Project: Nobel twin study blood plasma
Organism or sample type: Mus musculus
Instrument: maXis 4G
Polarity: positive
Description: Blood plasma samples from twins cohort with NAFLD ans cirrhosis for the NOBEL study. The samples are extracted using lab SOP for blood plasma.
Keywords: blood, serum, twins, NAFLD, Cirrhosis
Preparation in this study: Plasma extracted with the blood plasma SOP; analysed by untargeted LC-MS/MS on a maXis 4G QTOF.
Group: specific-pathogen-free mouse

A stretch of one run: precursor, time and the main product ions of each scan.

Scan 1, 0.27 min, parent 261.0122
LARGE [above 20% of base peak] at m/z 80.9495; 82.9463; 203.0542.
SMALL [below 5%] at m/z 83.0264; 203.1076.

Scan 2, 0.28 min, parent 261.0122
LARGE [above 20% of base peak] at m/z 80.9491; 82.9462; 203.0539.
SMALL [below 5%] at m/z 112.0811; 126.0068; 221.0650.

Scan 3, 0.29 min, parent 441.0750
LARGE [above 20% of base peak] at m/z 80.9493; 82.9466; 261.0124.
MEDIUM [5-20%] at m/z 225.0347; 263.0092.
SMALL [below 5%] at m/z 203.0570; 262.0203.

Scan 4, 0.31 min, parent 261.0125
LARGE [above 20% of base peak] at m/z 80.9493; 203.0533.
MEDIUM [5-20%] at m/z 82.9481; 98.9867; 128.9885; 133.0419; 170.0410; 225.0399.
SMALL [below 5%] at m/z 79.0557; 85.0291; 116.0742; 116.9959; 127.0088; 127.0393; 132.0691; 142.0052; 147.0706; 150.9748; 165.0928; 192.9980; 244.9720; 261.0089.

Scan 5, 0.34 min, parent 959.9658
LARGE [above 20% of base peak] at m/z 203.0516; 204.0558; 219.0238; 789.9961; 922.0059; 957.9889; 959.9713.
MEDIUM [5-20%] at m/z 159.0185; 233.0469; 372.6718; 416.8478; 422.7718; 432.8774; 453.9481; 488.7462; 518.6052; 561.9382; 587.6426; 612.8642; 618.6943; 813.7648; 957.6469.

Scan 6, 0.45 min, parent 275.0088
LARGE [above 20% of base peak] at m/z 156.9809; 174.9945; 193.0014; 275.0078.
MEDIUM [5-20%] at m/z 77.0076; 84.0447; 110.9752; 123.0594; 130.0497; 132.1016; 133.9789; 137.0482; 147.0744; 168.0656; 179.0504; 194.0052; 203.0806; 209.9707; 211.0439; 216.0205; 239.2426; 257.1198.

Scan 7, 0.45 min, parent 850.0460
LARGE [above 20% of base peak] at m/z 807.9994; 850.0493.
MEDIUM [5-20%] at m/z 245.9374; 246.9216; 809.0063.
SMALL [below 5%] at m/z 159.0286; 175.0093; 190.9905; 203.0515; 227.9281; 232.9314; 248.9146; 259.9427; 266.9647; 270.0031; 297.9272; 339.9434; 359.9559; 421.0348; 499.9779; 583.9946; 675.9824.

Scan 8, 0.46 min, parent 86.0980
LARGE [above 20% of base peak] at m/z 86.0603; 86.0980.
MEDIUM [5-20%] at m/z 84.9637; 85.0341.

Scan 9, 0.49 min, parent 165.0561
LARGE [above 20% of base peak] at m/z 84.9611; 123.0467; 142.0213; 146.0092; 147.0489.
MEDIUM [5-20%] at m/z 86.9439; 88.9553; 95.0497; 102.9734; 103.0569; 109.1035; 117.9423; 119.0587; 130.9626; 131.0020; 132.9577; 136.9528; 144.9576; 146.9263; 147.9935; 165.0564.
SMALL [below 5%] at m/z 147.1033.

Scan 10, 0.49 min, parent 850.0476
LARGE [above 20% of base peak] at m/z 807.9999.
MEDIUM [5-20%] at m/z 359.9442; 675.9817; 809.0005; 850.0412.
SMALL [below 5%] at m/z 159.0317; 164.9568; 166.0332; 225.9392; 232.9309; 236.9533; 241.9564; 245.9345; 246.8314; 256.9633; 337.9738; 339.9366; 374.9570; 449.9471; 563.9805; 586.4510; 809.9998.

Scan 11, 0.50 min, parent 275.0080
LARGE [above 20% of base peak] at m/z 110.9771; 156.9808; 174.9925; 193.0009; 211.0121; 275.0108.
MEDIUM [5-20%] at m/z 95.0867; 101.9723; 127.0360; 132.0982; 137.0455; 143.0016; 147.1158; 194.0039; 194.9426; 195.0065; 214.0495; 219.0703; 222.0573; 232.0060; 255.0170; 257.0033.

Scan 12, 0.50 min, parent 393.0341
LARGE [above 20% of base peak] at m/z 156.9809; 174.9927; 193.0046; 275.0075; 293.0163.
MEDIUM [5-20%] at m/z 113.0368; 115.0758; 138.9738; 154.9985; 155.9771; 156.0011; 219.0157; 228.9742; 232.9770; 258.9763; 273.0276; 276.9030; 277.0193; 280.0143; 293.0913; 294.0241; 295.0125.

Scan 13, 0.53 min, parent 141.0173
LARGE [above 20% of base peak] at m/z 141.0172.
MEDIUM [5-20%] at m/z 84.9602; 85.0282; 88.0210; 88.9354; 90.9513; 96.0738; 97.0295; 97.9709; 98.0607; 99.0791; 99.9486; 100.9385; 113.9645; 115.0194; 123.0021; 129.0276; 129.9912; 131.9737; 132.9620.
SMALL [below 5%] at m/z 113.0188.

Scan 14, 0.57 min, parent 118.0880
LARGE [above 20% of base peak] at m/z 118.0872.
MEDIUM [5-20%] at m/z 91.0572; 101.0244.
SMALL [below 5%] at m/z 90.9491; 111.9397; 115.0164.

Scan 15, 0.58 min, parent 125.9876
LARGE [above 20% of base peak] at m/z 84.9622; 102.9706.
MEDIUM [5-20%] at m/z 78.9975; 85.9648; 86.9548; 102.0314; 104.9760; 106.9803; 108.9183; 108.9858; 109.0681; 114.0098.
SMALL [below 5%] at m/z 107.9495.

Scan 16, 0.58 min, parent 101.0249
LARGE [above 20% of base peak] at m/z 101.0246.
MEDIUM [5-20%] at m/z 80.9935; 88.0236.
SMALL [below 5%] at m/z 83.0525.

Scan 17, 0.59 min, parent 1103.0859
LARGE [above 20% of base peak] at m/z 182.0819; 922.0085; 923.0096.
MEDIUM [5-20%] at m/z 136.0762; 165.0554; 433.9427; 789.9954.
SMALL [below 5%] at m/z 159.0280; 193.9972; 198.9722; 203.0556; 267.0559; 268.9315; 431.9469; 492.9590; 582.7133; 616.8134; 654.7250; 677.9775; 692.9586; 921.9084; 924.0119.

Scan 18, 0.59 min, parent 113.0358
LARGE [above 20% of base peak] at m/z 113.0369.
MEDIUM [5-20%] at m/z 96.0064; 96.0809.

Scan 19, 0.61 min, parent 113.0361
LARGE [above 20% of base peak] at m/z 113.0359.
MEDIUM [5-20%] at m/z 93.0218; 96.0066; 105.0169.

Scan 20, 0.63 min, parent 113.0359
LARGE [above 20% of base peak] at m/z 113.0360.
MEDIUM [5-20%] at m/z 84.9600; 97.0318.
SMALL [below 5%] at m/z 96.0101.

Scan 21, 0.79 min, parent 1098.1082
LARGE [above 20% of base peak] at m/z 160.0781; 177.1036.
MEDIUM [5-20%] at m/z 161.0797; 178.1077.
SMALL [below 5%] at m/z 291.0719; 407.0674; 819.7692; 860.7142; 922.0100; 943.9957.

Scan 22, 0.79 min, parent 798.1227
LARGE [above 20% of base peak] at m/z 160.0769; 177.1015.
MEDIUM [5-20%] at m/z 115.0579; 159.0638; 161.0817; 162.0831; 178.1057; 215.0031; 230.8998; 252.9364; 532.8951; 622.0258; 651.7195; 702.0415; 712.9442; 723.6494.
SMALL [below 5%] at m/z 228.9172; 331.9895; 606.2719; 675.7130; 707.0903; 763.7131.

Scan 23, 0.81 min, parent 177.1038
LARGE [above 20% of base peak] at m/z 84.9604; 160.0765.
MEDIUM [5-20%] at m/z 102.9725; 104.0329; 106.9937; 128.9540; 130.9688; 130.9942; 143.0729; 149.0117; 150.0176; 158.0026; 158.9664; 166.9888.
SMALL [below 5%] at m/z 78.9987; 85.9634; 120.9802; 132.0068; 132.0795; 142.9948; 152.9982; 159.0762.

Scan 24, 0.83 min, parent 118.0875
LARGE [above 20% of base peak] at m/z 118.0875.
MEDIUM [5-20%] at m/z 100.0760.
SMALL [below 5%] at m/z 85.9435; 88.9320.

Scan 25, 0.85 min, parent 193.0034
LARGE [above 20% of base peak] at m/z 100.9929; 136.0624; 170.0679; 174.9934.
MEDIUM [5-20%] at m/z 84.9621; 87.0475; 88.0236; 98.9869; 102.0411; 107.9612; 116.0336; 117.9346; 118.9423; 119.0365; 130.9650; 147.9899; 158.9379; 164.9899; 169.9619; 183.0139; 183.9570; 193.0049.

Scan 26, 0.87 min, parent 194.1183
LARGE [above 20% of base peak] at m/z 118.9458; 130.9680; 136.0641; 164.9855; 170.0648; 174.9951; 194.1194.
MEDIUM [5-20%] at m/z 84.9608; 88.0246; 102.9703; 128.9879; 137.0668; 137.1044; 138.0633; 146.9398; 146.9718; 146.9989; 148.9782; 149.0198; 158.0190; 171.9593; 174.9398.

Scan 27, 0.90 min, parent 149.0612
LARGE [above 20% of base peak] at m/z 84.9615.
MEDIUM [5-20%] at m/z 102.9691; 130.9700; 149.0607.
SMALL [below 5%] at m/z 90.9010; 105.9631; 109.0718; 119.0246; 121.9711; 128.9498; 138.9896; 144.9208.

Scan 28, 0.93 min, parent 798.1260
LARGE [above 20% of base peak] at m/z 160.0785; 177.1036; 622.0248.
MEDIUM [5-20%] at m/z 161.0809; 178.1076; 331.9664; 366.3838; 394.9918; 413.9733; 516.9149; 623.0375; 731.9081.
SMALL [below 5%] at m/z 205.9295; 254.8464; 469.9765; 526.4589; 607.8523; 631.8600; 665.8265; 705.7109; 758.0121; 763.4273.

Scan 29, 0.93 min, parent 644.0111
LARGE [above 20% of base peak] at m/z 644.0154.
MEDIUM [5-20%] at m/z 312.1974; 314.8143; 368.9844; 396.9206; 451.4002; 456.8249; 475.4756; 478.8722; 479.1540; 479.2519; 482.8231; 551.8491; 568.8841.
SMALL [below 5%] at m/z 374.8462; 392.6512; 393.2441; 393.4168; 483.0585; 486.9708; 487.9726; 641.6170.

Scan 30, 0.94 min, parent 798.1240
LARGE [above 20% of base peak] at m/z 160.0776; 177.1037.
MEDIUM [5-20%] at m/z 132.0807; 161.0838; 291.9423; 494.9114; 546.3895; 549.2184; 612.8218; 622.0334; 623.0304; 629.7468.
SMALL [below 5%] at m/z 119.0384; 160.0208; 177.0105; 304.8365; 331.9579; 412.7460; 426.7879; 540.0116; 589.0961; 769.0134.

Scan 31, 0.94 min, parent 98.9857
LARGE [above 20% of base peak] at m/z 98.9855.

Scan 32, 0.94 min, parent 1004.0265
LARGE [above 20% of base peak] at m/z 943.9082; 943.9909.
MEDIUM [5-20%] at m/z 86.0978; 88.9549; 136.0480; 153.0196; 159.0254; 291.0773; 321.9309; 325.8995; 328.0552; 330.8854; 380.8835; 481.9609; 504.9043; 511.2029; 521.4954; 528.7411; 773.0671; 798.3995; 886.2964; 944.9925.

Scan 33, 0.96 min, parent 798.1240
LARGE [above 20% of base peak] at m/z 160.0770; 177.1029.
MEDIUM [5-20%] at m/z 161.0796; 622.0364; 623.0428.
SMALL [below 5%] at m/z 137.0542; 159.0328; 160.0453; 177.0721; 181.0791; 245.9364; 292.0697; 362.7913; 414.9746; 480.3688; 498.8285; 506.0090; 517.8724; 577.2769; 620.9315; 665.8399; 679.7204.

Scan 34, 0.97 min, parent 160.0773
LARGE [above 20% of base peak] at m/z 160.0770.
MEDIUM [5-20%] at m/z 113.9648; 141.9594.
SMALL [below 5%] at m/z 77.0399; 83.9320; 90.9508; 97.9689; 101.0623; 106.9949; 115.0111; 115.0541; 116.0461; 117.0572; 131.9727; 132.0804; 133.0661; 142.0695; 143.0731; 144.0725; 146.9619; 150.9811; 155.9739.

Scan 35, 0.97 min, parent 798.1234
LARGE [above 20% of base peak] at m/z 160.0763.
MEDIUM [5-20%] at m/z 161.0779; 177.1043; 178.1063; 622.0248.
SMALL [below 5%] at m/z 115.0629; 130.0709; 143.0714; 159.0775; 210.9181; 225.9986; 246.8579; 291.0715; 338.9240; 397.4269; 412.9119; 413.9911; 429.9885; 434.9304; 453.7491; 526.9909; 584.8766.

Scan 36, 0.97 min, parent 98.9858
LARGE [above 20% of base peak] at m/z 98.9861.
MEDIUM [5-20%] at m/z 78.9849; 96.0120.

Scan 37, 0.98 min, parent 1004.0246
LARGE [above 20% of base peak] at m/z 943.9862.
MEDIUM [5-20%] at m/z 160.0718; 177.1034; 181.0126; 223.0322; 415.4456; 466.3678; 547.5021; 547.6673; 557.9332; 587.6672; 606.1377; 608.9816; 650.8538; 740.0823; 764.7513; 886.9446; 944.9722; 946.0078.
SMALL [below 5%] at m/z 262.8915; 705.6963; 841.7858.

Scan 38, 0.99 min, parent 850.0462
LARGE [above 20% of base peak] at m/z 807.9981; 808.9982.
MEDIUM [5-20%] at m/z 216.9553; 227.9290; 237.9468; 655.9775; 675.9860; 850.0461.
SMALL [below 5%] at m/z 159.0296; 175.9995; 215.0177; 229.9150; 327.9238; 328.9649; 374.9628; 412.9314; 412.9893; 420.8993; 464.4101; 471.9653; 563.9764; 575.0417.

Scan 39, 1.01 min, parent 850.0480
LARGE [above 20% of base peak] at m/z 808.0032; 808.9985; 850.0487.
MEDIUM [5-20%] at m/z 153.9865; 165.9440; 225.9308; 229.9292; 243.9417; 248.9141; 257.9425; 299.9304; 308.9529; 451.9525; 532.9531; 543.9741; 557.9031; 633.5796; 675.9811; 683.8948; 693.9843; 696.4585; 809.9828.

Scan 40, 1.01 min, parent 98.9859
LARGE [above 20% of base peak] at m/z 98.9839.
MEDIUM [5-20%] at m/z 83.0868; 84.9621.

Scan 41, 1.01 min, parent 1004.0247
LARGE [above 20% of base peak] at m/z 943.9843; 944.9921.
MEDIUM [5-20%] at m/z 251.1035; 388.8533; 417.8248; 506.1971; 536.8718; 560.7358; 571.8744; 594.3536; 604.8917; 605.7960; 610.5890; 708.3064; 769.9464; 780.9156; 825.2950; 898.5981; 922.9983; 925.0427; 944.5667; 945.0706.

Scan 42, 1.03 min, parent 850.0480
LARGE [above 20% of base peak] at m/z 808.0004; 809.0032.
MEDIUM [5-20%] at m/z 175.9925; 185.9506; 230.9289; 477.7415; 513.9594; 675.9843; 676.9981; 809.1780.
SMALL [below 5%] at m/z 212.9265; 226.9993; 227.9260; 228.9150; 274.9846; 317.9420; 319.9330; 378.7895; 501.0185; 565.9691; 676.9499; 807.6758.

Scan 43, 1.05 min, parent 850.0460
LARGE [above 20% of base peak] at m/z 808.0009; 809.0053.
MEDIUM [5-20%] at m/z 227.9283; 245.9370; 339.9407; 523.9521; 543.9682; 675.9725; 850.0411.
SMALL [below 5%] at m/z 195.9683; 211.9434; 228.9084; 236.9569; 247.9351; 248.9182; 299.9284; 317.9352; 429.9629; 452.8630; 471.9580; 695.9775; 807.9159.

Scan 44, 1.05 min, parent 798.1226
LARGE [above 20% of base peak] at m/z 160.0774; 177.1039.
MEDIUM [5-20%] at m/z 161.0806; 622.0364.
SMALL [below 5%] at m/z 115.0555; 132.0867; 133.0628; 162.0851; 178.1003; 263.0302; 489.8871; 645.4053.

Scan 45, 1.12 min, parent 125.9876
LARGE [above 20% of base peak] at m/z 84.9612.
MEDIUM [5-20%] at m/z 97.0334; 102.9724; 125.9878.

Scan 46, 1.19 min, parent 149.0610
LARGE [above 20% of base peak] at m/z 84.9608.
MEDIUM [5-20%] at m/z 102.9715; 130.9680; 132.0030; 149.0618.
SMALL [below 5%] at m/z 77.0433; 87.0442; 96.0239; 102.9371; 103.0574; 107.0523; 116.9730; 121.0326; 121.0667; 121.9680; 123.0609; 127.0410; 130.0944; 134.9567.

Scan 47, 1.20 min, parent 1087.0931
LARGE [above 20% of base peak] at m/z 166.0880; 922.0119.
MEDIUM [5-20%] at m/z 120.0835; 433.9463; 659.9791; 677.9764; 789.9890; 923.0250.
SMALL [below 5%] at m/z 232.9222; 247.9350; 291.0730; 306.9306; 341.9140; 368.9835; 462.0119; 484.9650; 515.4064; 564.9651; 620.4297; 791.0063; 921.9225; 923.9892.

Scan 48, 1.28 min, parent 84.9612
LARGE [above 20% of base peak] at m/z 84.9615.
MEDIUM [5-20%] at m/z 79.5196.

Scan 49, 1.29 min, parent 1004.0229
LARGE [above 20% of base peak] at m/z 943.9983; 945.0197.
MEDIUM [5-20%] at m/z 83.0193; 307.0592; 341.0382; 341.1476; 364.7783; 444.4505; 539.8624; 551.7886; 592.1447; 646.6201; 677.9867; 720.7573; 724.5092; 739.8597; 747.2365; 790.0056; 837.8447; 845.6905; 889.0090; 945.9871.

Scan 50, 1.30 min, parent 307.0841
LARGE [above 20% of base peak] at m/z 76.0412; 84.0487; 130.0522; 175.0230; 179.0539; 231.0416; 257.0779.
MEDIUM [5-20%] at m/z 131.0445; 131.9970; 148.0592; 162.9915; 177.0358; 185.0332; 199.0604; 235.0218; 243.0467; 254.9200; 256.9499; 265.0095; 266.9527; 278.0238; 305.2441.

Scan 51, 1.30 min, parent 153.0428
LARGE [above 20% of base peak] at m/z 125.0018; 153.0442.
MEDIUM [5-20%] at m/z 82.0679; 88.9554; 93.0112; 106.9922; 107.9618; 110.0360; 135.9445; 136.0180.
SMALL [below 5%] at m/z 134.9412.

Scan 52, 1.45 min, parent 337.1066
LARGE [above 20% of base peak] at m/z 337.1062.
MEDIUM [5-20%] at m/z 123.0816; 156.8826; 160.0772; 168.0517; 173.0137; 188.9255; 202.8716; 203.0216; 222.9857; 226.9288; 229.8816; 233.8454; 242.0225; 246.9500; 258.8751; 261.7693; 265.1646; 268.8918; 309.0261; 314.6595; 335.1570.

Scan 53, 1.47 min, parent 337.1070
LARGE [above 20% of base peak] at m/z 76.0225; 97.9924; 131.0046; 136.9326; 145.9603; 160.0862; 164.0292; 174.8782; 180.9080; 182.9524; 193.9816; 236.8735; 239.0219; 241.9863; 244.9420; 272.9152; 289.8844; 291.1310; 291.9002; 302.9106; 324.9550; 334.9607.

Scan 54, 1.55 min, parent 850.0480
LARGE [above 20% of base peak] at m/z 808.0028; 809.0055; 850.0468.
MEDIUM [5-20%] at m/z 247.9277; 431.9543; 675.9899.
SMALL [below 5%] at m/z 85.0314; 92.0310; 163.0561; 173.9962; 210.9403; 226.9392; 244.9214; 248.9138; 258.9664; 323.7071; 494.8554; 561.9768; 631.4087; 760.3870; 762.7713; 807.2328.

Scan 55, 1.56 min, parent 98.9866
LARGE [above 20% of base peak] at m/z 98.9862.
MEDIUM [5-20%] at m/z 86.0198.

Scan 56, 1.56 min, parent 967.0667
LARGE [above 20% of base peak] at m/z 413.0038; 740.2840; 922.0114.
MEDIUM [5-20%] at m/z 322.9201; 438.9296; 461.8607; 530.2487; 542.8462; 613.1171; 622.0295; 644.0126; 657.9843; 665.0021; 667.5289; 677.9803; 682.7595; 773.7959; 789.9465; 790.9805; 812.6829; 872.0407; 923.0132.

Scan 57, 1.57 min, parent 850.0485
LARGE [above 20% of base peak] at m/z 807.9993.
MEDIUM [5-20%] at m/z 256.9763; 299.9311; 359.9543; 649.7204; 675.9951; 809.0029; 850.0477.
SMALL [below 5%] at m/z 175.9907; 228.9113; 234.8769; 247.9314; 317.0386; 319.9350; 431.9466; 451.9453; 474.1685; 543.9570; 563.9613; 629.9170; 694.0119; 742.6812.

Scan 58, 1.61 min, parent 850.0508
LARGE [above 20% of base peak] at m/z 808.0038.
MEDIUM [5-20%] at m/z 245.9351; 675.9694; 808.9882.
SMALL [below 5%] at m/z 111.9740; 227.9227; 250.9116; 254.9723; 257.9403; 341.0152; 359.9471; 360.7720; 401.9792; 451.9601; 459.9318; 483.0035; 527.7518; 564.9702; 580.4649; 696.8481; 791.7560; 810.0084.

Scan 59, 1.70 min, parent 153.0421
LARGE [above 20% of base peak] at m/z 134.9971; 135.9461; 136.0179; 153.0434.
MEDIUM [5-20%] at m/z 78.9974; 79.0255; 88.9376; 88.9551; 106.9937; 110.0367; 110.9756; 116.9890; 117.0324; 117.9349; 120.9267; 125.0052; 126.9357.

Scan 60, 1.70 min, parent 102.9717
LARGE [above 20% of base peak] at m/z 84.9610.
MEDIUM [5-20%] at m/z 97.0285; 102.9715.
